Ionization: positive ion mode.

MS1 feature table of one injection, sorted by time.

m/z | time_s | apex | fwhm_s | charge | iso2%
569.645 | 185 | 8.0e3 | 3 | 3 | -
657.362 | 185 | 7.9e3 | 2 | - | -
491.589 | 185 | 6.6e3 | 2 | - | -
442.757 | 186 | 6.2e3 | 2 | - | -
539.298 | 186 | 3.7e4 | 2 | 3 | -
808.435 | 186 | 9.7e3 | 3 | 2 | -
551.946 | 186 | 6.0e3 | 2 | - | -
726.341 | 187 | 2.8e4 | 2 | 2 | -
243.206 | 187 | 1.4e4 | 2 | - | -
808.443 | 187 | 9.1e3 | 3 | 2 | -
497.215 | 187 | 8.1e3 | 2 | 3 | -
639.813 | 187 | 6.8e3 | 2 | 2 | -
451.217 | 187 | 3.9e4 | 2 | 1 | -
245.086 | 187 | 9.2e3 | 2 | - | -
463.214 | 187 | 7.8e3 | 2 | - | -
725.705 | 187 | 6.6e3 | 2 | 3 | -
504.266 | 187 | 6.2e3 | 2 | - | -
470.760 | 187 | 1.4e4 | 2 | 2 | -
422.552 | 187 | 1.1e4 | 2 | 3 | -
633.321 | 187 | 6.2e3 | 2 | 2 | -
675.628 | 187 | 6.1e3 | 2 | 3 | -
645.074 | 187 | 5.8e3 | 2 | 2 | -
556.324 | 188 | 1.3e4 | 2 | 3 | -
655.885 | 188 | 7.1e3 | 2 | 2 | -
645.324 | 188 | 7.0e3 | 3 | 2 | -
403.679 | 188 | 5.7e3 | 2 | 2 | -
273.166 | 189 | 1.2e4 | 3 | - | -
696.436 | 189 | 9.4e3 | 2 | 1 | -
724.348 | 189 | 1.1e4 | 2 | 2 | -
260.185 | 189 | 1.9e4 | 2 | - | -
239.088 | 189 | 1.9e4 | 3 | - | -
419.186 | 189 | 1.7e4 | 2 | - | -
229.139 | 189 | 1.2e4 | 6 | - | -
562.506 | 189 | 5.9e3 | 2 | - | -
572.831 | 190 | 1.1e4 | 2 | 2 | -
217.107 | 190 | 7.2e3 | 3 | - | -
562.305 | 190 | 7.0e3 | 2 | - | -
521.018 | 190 | 5.8e3 | 3 | - | -
439.699 | 190 | 6.8e3 | 2 | 2 | -
840.450 | 190 | 6.5e3 | 2 | 1 | -
358.712 | 190 | 1.3e4 | 2 | 2 | -
204.104 | 190 | 1.6e4 | 2 | - | -
744.366 | 190 | 6.7e3 | 3 | 2 | -
477.304 | 191 | 8.4e3 | 2 | 2 | -
863.406 | 191 | 6.2e3 | 2 | - | -
740.460 | 191 | 8.1e3 | 2 | - | -
837.997 | 192 | 8.7e3 | 2 | - | -
279.092 | 192 | 9.3e3 | 63 | 1 | -
837.799 | 192 | 8.2e3 | 2 | - | -
838.197 | 192 | 7.6e3 | 2 | - | -
838.391 | 192 | 6.0e3 | 3 | - | -
255.942 | 192 | 9.6e3 | 3 | - | -
430.242 | 193 | 2.7e4 | 2 | 1 | -
503.786 | 193 | 1.1e4 | 2 | - | -
503.536 | 193 | 1.1e4 | 2 | 2 | -
553.875 | 194 | 7.4e3 | 2 | - | -
553.673 | 194 | 6.8e3 | 3 | - | -
239.962 | 194 | 6.0e3 | 3 | - | -
784.485 | 194 | 5.9e3 | 2 | 1 | -
633.338 | 196 | 3.3e4 | 2 | 2 | -
427.882 | 196 | 2.7e4 | 2 | 3 | -
563.810 | 196 | 8.6e3 | 2 | 2 | -
695.957 | 196 | 8.6e3 | 2 | - | -
695.759 | 196 | 8.3e3 | 2 | - | -
652.312 | 196 | 6.9e3 | 2 | 2 | -
644.325 | 196 | 6.6e3 | 2 | - | -
641.324 | 196 | 1.9e4 | 3 | 2 | -
203.063 | 196 | 8.9e3 | 4 | - | -
423.275 | 196 | 6.3e3 | 2 | 2 | -
553.779 | 197 | 6.1e3 | 3 | 2 | -
299.108 | 198 | 4.5e4 | 2 | 1 | -
272.936 | 198 | 6.3e3 | 4 | - | -
406.654 | 198 | 5.5e4 | 2 | 2 | -
774.346 | 198 | 1.4e4 | 2 | 1 | -
425.626 | 198 | 1.3e4 | 2 | 2 | -
649.323 | 198 | 8.8e3 | 2 | 3 | -
643.258 | 198 | 8.1e3 | 2 | - | -
796.328 | 198 | 8.0e3 | 2 | 1 | -
812.299 | 198 | 6.6e3 | 2 | - | -
445.287 | 199 | 8.6e3 | 2 | 2 | -
666.852 | 199 | 6.4e3 | 2 | 1 | -
635.331 | 199 | 6.2e3 | 3 | - | -
776.649 | 199 | 5.6e3 | 2 | 1 | -
776.895 | 199 | 9.1e3 | 2 | - | -
447.762 | 199 | 5.6e3 | 2 | - | -
285.131 | 199 | 7.3e3 | 2 | - | -
725.017 | 199 | 6.1e3 | 2 | - | -
846.170 | 200 | 1.2e4 | 4 | - | -
766.858 | 200 | 6.1e3 | 3 | - | -
769.340 | 200 | 1.8e4 | 2 | - | -
846.067 | 200 | 1.5e4 | 4 | - | -
185.115 | 200 | 1.4e4 | 3 | - | -
651.057 | 200 | 8.7e3 | 2 | - | -
756.026 | 200 | 6.5e3 | 2 | - | -
264.061 | 200 | 2.2e4 | 2 | - | -
705.227 | 200 | 1.7e4 | 3 | - | -
845.965 | 200 | 1.3e4 | 3 | - | -
705.394 | 200 | 1.0e4 | 4 | - | -
939.736 | 200 | 6.7e3 | 2 | - | -
858.410 | 201 | 2.1e4 | 2 | - | -
715.510 | 201 | 2.0e4 | 2 | - | -
715.847 | 201 | 1.0e4 | 2 | - | -
858.007 | 201 | 6.7e3 | 3 | - | -
266.060 | 201 | 6.2e3 | 2 | - | -
866.202 | 201 | 5.9e3 | 2 | - | -
240.150 | 201 | 2.1e4 | 1 | - | -
858.210 | 201 | 1.7e4 | 2 | - | -
858.811 | 201 | 1.4e4 | 2 | - | -
715.344 | 201 | 1.3e4 | 2 | 3 | -
746.853 | 201 | 1.2e4 | 2 | - | -
859.014 | 201 | 8.0e3 | 2 | - | -
746.188 | 201 | 7.5e3 | 2 | 1 | -
715.178 | 201 | 6.8e3 | 3 | - | -
866.001 | 201 | 5.9e3 | 2 | - | -
469.778 | 201 | 5.9e3 | 2 | 2 | -
895.625 | 201 | 1.9e4 | 2 | - | -
746.521 | 201 | 1.9e4 | 2 | - | -
895.820 | 201 | 1.6e4 | 2 | - | -
746.355 | 201 | 1.6e4 | 2 | 3 | -
895.422 | 201 | 1.5e4 | 2 | - | -
858.605 | 201 | 1.5e4 | 3 | - | -
896.021 | 201 | 1.2e4 | 2 | - | -
694.500 | 201 | 1.1e4 | 2 | - | -
896.222 | 201 | 6.8e3 | 2 | - | -
895.220 | 201 | 6.4e3 | 2 | - | -
903.215 | 201 | 5.8e3 | 2 | - | -
840.183 | 201 | 5.7e3 | 2 | - | -
832.796 | 201 | 2.7e4 | 2 | - | -
832.996 | 201 | 2.4e4 | 2 | - | -
832.597 | 201 | 2.3e4 | 2 | 1 | -
694.168 | 201 | 1.9e4 | 2 | - | -
694.004 | 201 | 1.7e4 | 2 | 3 | -
833.198 | 201 | 1.5e4 | 2 | - | -
705.146 | 201 | 1.5e4 | 1 | - | -
832.398 | 201 | 1.0e4 | 2 | 1 | -
467.300 | 201 | 8.3e3 | 2 | 2 | -
840.386 | 201 | 7.7e3 | 2 | - | -
693.832 | 201 | 7.5e3 | 2 | 1 | -
651.132 | 201 | 6.3e3 | 2 | - | -
681.136 | 201 | 6.1e3 | 2 | - | -
840.587 | 201 | 5.6e3 | 2 | - | -
870.009 | 202 | 3.0e4 | 2 | - | -
870.213 | 202 | 2.1e4 | 2 | - | -
869.808 | 202 | 2.0e4 | 2 | - | -
725.009 | 202 | 1.8e4 | 2 | 3 | -
870.408 | 202 | 1.6e4 | 2 | - | -
690.622 | 202 | 1.1e4 | 2 | 3 | -
703.267 | 202 | 9.7e3 | 2 | 3 | -
870.612 | 202 | 9.5e3 | 2 | - | -
527.704 | 202 | 9.2e3 | 2 | 2 | -
527.955 | 202 | 9.0e3 | 2 | 2 | -
724.841 | 202 | 9.0e3 | 2 | - | -
869.612 | 202 | 9.0e3 | 2 | - | -
877.600 | 202 | 7.1e3 | 2 | - | -
731.500 | 202 | 6.7e3 | 3 | - | -
877.799 | 202 | 5.7e3 | 2 | - | -
725.175 | 202 | 1.9e4 | 2 | 3 | -
940.179 | 202 | 8.7e3 | 3 | - | -
481.442 | 202 | 7.3e3 | 2 | 2 | -
628.595 | 202 | 6.5e3 | 2 | 3 | -
942.392 | 202 | 2.8e4 | 2 | 2 | -
641.579 | 202 | 1.6e4 | 3 | 3 | -
641.253 | 202 | 1.5e4 | 2 | - | -
481.186 | 202 | 7.0e3 | 2 | - | -
940.295 | 202 | 6.2e3 | 3 | - | -
998.691 | 203 | 1.1e4 | 3 | - | -
940.067 | 203 | 1.0e4 | 6 | - | -
489.314 | 203 | 1.0e4 | 2 | - | -
491.793 | 203 | 5.7e3 | 2 | - | -
726.915 | 203 | 1.3e4 | 2 | 2 | -
922.506 | 203 | 8.1e3 | 4 | - | -
830.659 | 203 | 7.9e3 | 2 | - | -
726.665 | 204 | 8.8e3 | 2 | 2 | -
809.918 | 204 | 7.0e3 | 2 | - | -
754.965 | 204 | 7.2e3 | 3 | - | -
922.619 | 204 | 6.9e3 | 4 | - | -
991.566 | 204 | 6.6e3 | 3 | - | -
427.675 | 204 | 1.5e4 | 2 | 1 | -
991.191 | 204 | 1.2e4 | 4 | - | -
991.435 | 204 | 1.1e4 | 4 | - | -
933.180 | 204 | 9.4e3 | 3 | - | -
655.342 | 204 | 7.2e3 | 2 | 1 | -
511.328 | 205 | 1.3e4 | 2 | 2 | -
513.803 | 205 | 6.8e3 | 2 | 2 | -
772.401 | 205 | 6.2e3 | 2 | 1 | -
203.063 | 206 | 1.1e4 | 3 | - | -
772.200 | 206 | 7.2e3 | 2 | - | -
771.999 | 206 | 5.9e3 | 2 | - | -
805.387 | 206 | 3.4e4 | 2 | - | -
805.187 | 206 | 2.8e4 | 2 | 1 | -
813.180 | 206 | 5.8e3 | 2 | - | -
812.772 | 206 | 5.6e3 | 2 | - | -
842.602 | 206 | 2.8e4 | 2 | - | -
842.400 | 206 | 2.8e4 | 2 | 1 | -
805.587 | 206 | 2.7e4 | 2 | - | -
842.799 | 206 | 2.6e4 | 2 | - | -
842.998 | 206 | 1.8e4 | 2 | - | -
805.785 | 206 | 1.8e4 | 2 | - | -
842.200 | 206 | 1.2e4 | 3 | 1 | -
804.986 | 206 | 1.2e4 | 2 | 1 | -
850.187 | 206 | 6.1e3 | 2 | - | -
849.987 | 206 | 5.9e3 | 2 | - | -
533.341 | 207 | 1.4e4 | 2 | 2 | -
535.820 | 207 | 7.9e3 | 2 | 2 | -
615.700 | 207 | 1.3e4 | 2 | - | -
615.902 | 207 | 1.2e4 | 2 | - | -
615.498 | 207 | 8.7e3 | 3 | 1 | -
616.099 | 208 | 7.9e3 | 3 | - | -
769.370 | 208 | 7.5e3 | 2 | 2 | -
563.119 | 208 | 9.4e3 | 2 | - | -
557.830 | 208 | 7.4e3 | 2 | - | -
555.353 | 209 | 1.5e4 | 2 | 2 | -
304.248 | 209 | 8.7e3 | 2 | - | -
881.229 | 209 | 5.8e3 | 5 | - | -
881.424 | 209 | 5.6e3 | 2 | - | -
577.366 | 210 | 1.6e4 | 2 | 2 | -
255.942 | 210 | 9.1e3 | 3 | - | -
579.842 | 210 | 8.2e3 | 3 | 2 | -
331.209 | 210 | 7.5e3 | 4 | - | -
298.045 | 211 | 4.5e4 | 1 | - | -
241.981 | 211 | 2.8e4 | 1 | - | -
188.918 | 211 | 1.2e4 | 1 | - | -
231.910 | 211 | 9.0e3 | 3 | - | -
280.098 | 211 | 8.5e3 | 2 | - | -
273.955 | 211 | 6.8e3 | 15 | - | -
81.521 | 211 | 9.9e3 | 98 | - | -
272.933 | 211 | 7.0e3 | 18 | - | -
239.966 | 211 | 6.5e3 | 19 | - | -
601.857 | 212 | 7.1e3 | 2 | - | -
599.381 | 212 | 1.3e4 | 2 | 2 | -
171.148 | 213 | 3.0e4 | 2 | - | -
236.999 | 213 | 5.6e3 | 27 | - | -
218.212 | 213 | 5.9e4 | 2 | 1 | -
620.256 | 213 | 7.2e3 | 2 | 2 | -
621.393 | 213 | 1.2e4 | 2 | 2 | -
623.869 | 213 | 6.1e3 | 2 | 2 | -
816.399 | 214 | 6.8e3 | 2 | - | -
648.764 | 214 | 1.4e4 | 2 | 2 | -
816.590 | 214 | 6.5e3 | 3 | - | -
853.808 | 214 | 6.0e3 | 2 | - | -
816.801 | 214 | 6.0e3 | 2 | - | -
629.794 | 214 | 6.6e3 | 2 | 2 | -
643.404 | 215 | 1.2e4 | 2 | 2 | -
613.341 | 216 | 2.1e4 | 3 | 2 | -
476.908 | 216 | 4.4e4 | 2 | 3 | -
706.870 | 216 | 4.0e4 | 2 | 2 | -
715.357 | 216 | 2.4e4 | 2 | 1 | -
665.418 | 216 | 1.1e4 | 2 | 2 | -
725.844 | 216 | 1.0e4 | 2 | 2 | -
733.827 | 216 | 8.8e3 | 2 | 2 | -
717.863 | 216 | 7.9e3 | 2 | 2 | -
970.420 | 216 | 6.6e3 | 2 | 2 | -
471.918 | 216 | 6.2e3 | 2 | 3 | -
489.892 | 216 | 6.1e3 | 2 | - | -
715.859 | 216 | 8.5e3 | 3 | - | -
998.500 | 216 | 6.6e3 | 3 | - | -
149.059 | 217 | 1.4e4 | 2 | - | -
687.429 | 217 | 1.1e4 | 2 | 2 | -
464.298 | 217 | 6.0e3 | 2 | - | -
646.572 | 218 | 6.8e3 | 2 | 2 | -
456.188 | 219 | 1.4e4 | 2 | 2 | -
709.441 | 219 | 9.9e3 | 2 | 2 | -
478.975 | 219 | 7.6e3 | 2 | - | -
480.623 | 219 | 6.1e3 | 2 | 3 | -
198.185 | 219 | 3.2e4 | 132 | - | -
788.931 | 219 | 8.9e3 | 2 | 2 | -
789.183 | 219 | 6.9e3 | 2 | - | -
768.420 | 219 | 5.8e3 | 2 | 3 | -
731.457 | 220 | 9.8e3 | 2 | - | -
493.649 | 220 | 9.8e3 | 2 | 3 | -
272.936 | 220 | 7.3e3 | 2 | - | -
495.303 | 220 | 7.0e3 | 2 | - | -
160.987 | 220 | 8.3e3 | 28 | - | -
753.470 | 221 | 7.7e3 | 2 | 2 | -
508.327 | 221 | 1.1e4 | 2 | 3 | -
509.976 | 221 | 9.2e3 | 2 | 3 | -
523.002 | 222 | 1.3e4 | 2 | 3 | -
112.978 | 222 | 1.0e4 | 126 | - | -
524.654 | 222 | 9.5e3 | 3 | 3 | -
775.479 | 222 | 6.9e3 | 2 | 2 | -
142.976 | 223 | 3.0e4 | 103 | - | -
97.992 | 223 | 3.8e4 | 125 | - | -
537.675 | 223 | 1.3e4 | 2 | 3 | -
539.326 | 223 | 1.1e4 | 2 | 3 | -
156.041 | 223 | 8.4e3 | 74 | - | -
797.493 | 223 | 6.4e3 | 2 | 2 | -
552.353 | 224 | 1.5e4 | 2 | 3 | -
554.003 | 224 | 1.1e4 | 2 | 3 | -
337.228 | 225 | 1.0e4 | 2 | 1 | -
567.029 | 225 | 1.5e4 | 2 | 3 | -
568.679 | 225 | 1.0e4 | 2 | 3 | -
841.520 | 225 | 6.2e3 | 2 | - | -
581.703 | 226 | 1.6e4 | 2 | 3 | -
583.352 | 226 | 1.2e4 | 2 | - | -
761.747 | 226 | 7.4e3 | 3 | 3 | -
761.913 | 227 | 1.1e4 | 2 | - | -
914.094 | 227 | 9.7e3 | 2 | - | -
914.294 | 227 | 7.8e3 | 2 | - | -
913.890 | 227 | 7.3e3 | 2 | - | -
762.252 | 227 | 6.8e3 | 3 | - | -
914.496 | 227 | 5.7e3 | 2 | - | -
596.380 | 227 | 1.3e4 | 2 | 3 | -
598.031 | 227 | 1.0e4 | 2 | 3 | -
130.966 | 227 | 2.0e4 | 129 | - | -
385.147 | 228 | 2.6e4 | 2 | 1 | -
611.054 | 228 | 1.5e4 | 2 | 3 | -
612.706 | 228 | 1.0e4 | 2 | 3 | -
505.722 | 228 | 1.2e4 | 2 | 2 | -
625.732 | 228 | 1.0e4 | 2 | 3 | -
627.375 | 228 | 6.7e3 | 2 | 3 | -
231.907 | 229 | 6.0e3 | 37 | - | -
640.405 | 230 | 1.3e4 | 2 | 3 | -
197.172 | 230 | 1.1e4 | 219 | - | -
158.961 | 230 | 6.7e3 | 102 | - | -
676.799 | 230 | 1.3e4 | 2 | 2 | -
657.826 | 230 | 8.4e3 | 2 | 2 | -
642.052 | 230 | 7.4e3 | 2 | 3 | -
758.567 | 230 | 1.4e4 | 26 | - | -
184.002 | 230 | 1.1e4 | 125 | - | -
655.079 | 230 | 1.0e4 | 2 | 3 | -
141.000 | 230 | 7.9e3 | 88 | - | -
656.732 | 230 | 7.4e3 | 2 | 3 | -
497.054 | 230 | 6.3e3 | 2 | 2 | -
497.309 | 230 | 5.7e3 | 2 | - | -
669.756 | 231 | 1.0e4 | 2 | 3 | -
508.314 | 231 | 7.5e3 | 2 | - | -
671.406 | 231 | 7.3e3 | 2 | 3 | -
508.064 | 231 | 6.7e3 | 2 | - | -
759.571 | 231 | 5.8e3 | 23 | - | -
519.322 | 232 | 8.4e3 | 2 | - | -
866.873 | 232 | 7.2e3 | 3 | - | -
518.082 | 232 | 7.2e3 | 2 | - | -
517.830 | 232 | 6.8e3 | 2 | 2 | -
272.933 | 232 | 6.8e3 | 14 | - | -
866.667 | 232 | 6.4e3 | 2 | - | -
847.292 | 232 | 6.0e3 | 3 | 2 | -
519.069 | 232 | 8.4e3 | 2 | 2 | -
686.084 | 232 | 6.4e3 | 2 | 3 | -
866.865 | 232 | 6.3e3 | 2 | - | -
867.060 | 232 | 5.8e3 | 2 | - | -
684.425 | 232 | 7.4e3 | 3 | 3 | -
530.327 | 233 | 1.0e4 | 2 | - | -
529.090 | 233 | 9.2e3 | 2 | - | -
530.073 | 233 | 9.0e3 | 2 | 2 | -
699.106 | 233 | 8.4e3 | 2 | 3 | -
279.092 | 233 | 7.9e3 | 14 | - | -
701.091 | 233 | 5.9e3 | 2 | - | -
528.840 | 233 | 7.4e3 | 2 | 2 | -
541.086 | 233 | 1.2e4 | 2 | 2 | -
541.334 | 233 | 1.1e4 | 2 | - | -
540.096 | 233 | 1.0e4 | 2 | - | -
713.780 | 233 | 7.4e3 | 2 | 3 | -
715.430 | 233 | 6.1e3 | 2 | 3 | -
540.346 | 234 | 6.4e3 | 2 | - | -
552.340 | 234 | 1.2e4 | 2 | - | -
730.442 | 234 | 6.6e3 | 2 | 3 | -
552.089 | 234 | 1.1e4 | 2 | - | -
550.851 | 234 | 1.0e4 | 2 | 2 | -
728.790 | 234 | 9.7e3 | 2 | - | -
553.581 | 234 | 6.6e3 | 2 | - | -
729.127 | 234 | 6.0e3 | 1 | - | -
563.347 | 235 | 1.4e4 | 2 | - | -
562.110 | 235 | 1.3e4 | 2 | - | -
563.097 | 235 | 1.2e4 | 2 | 2 | -
561.859 | 235 | 1.0e4 | 2 | 2 | -
743.136 | 235 | 7.4e3 | 2 | 3 | -
564.336 | 235 | 6.3e3 | 1 | - | -
564.593 | 235 | 5.9e3 | 3 | - | -
780.547 | 235 | 5.6e3 | 11 | - | -
574.353 | 236 | 1.6e4 | 2 | - | -
573.116 | 236 | 1.4e4 | 2 | - | -
574.106 | 236 | 1.4e4 | 2 | 2 | -
572.865 | 236 | 1.3e4 | 2 | 2 | -
575.344 | 236 | 6.9e3 | 2 | 2 | -
757.804 | 236 | 5.9e3 | 2 | 3 | -
759.788 | 236 | 5.6e3 | 3 | 3 | -
584.123 | 236 | 1.8e4 | 2 | - | -
773.154 | 236 | 6.3e3 | 2 | - | -
584.624 | 236 | 5.8e3 | 2 | - | -
585.360 | 236 | 1.7e4 | 2 | - | -
585.110 | 236 | 1.5e4 | 2 | - | -
583.873 | 236 | 1.5e4 | 2 | 2 | -
586.351 | 236 | 9.2e3 | 1 | - | -
784.581 | 236 | 8.1e3 | 18 | - | -
586.606 | 236 | 7.8e3 | 2 | - | -
399.769 | 236 | 6.7e3 | 18 | 2 | -
595.128 | 236 | 2.1e4 | 2 | - | -
594.878 | 236 | 1.6e4 | 2 | 2 | -
772.486 | 236 | 7.4e3 | 2 | - | -
595.630 | 236 | 5.6e3 | 2 | - | -
596.366 | 237 | 2.0e4 | 2 | 1 | -
596.115 | 237 | 1.6e4 | 2 | 2 | -
787.153 | 237 | 8.0e3 | 2 | - | -
596.868 | 237 | 5.7e3 | 2 | - | -
607.373 | 237 | 2.3e4 | 2 | - | -
760.582 | 237 | 2.0e4 | 20 | 1 | -
605.886 | 237 | 1.8e4 | 2 | 2 | -
597.611 | 237 | 9.3e3 | 2 | - | -
606.638 | 237 | 7.4e3 | 2 | - | -
607.872 | 237 | 5.8e3 | 2 | - | -
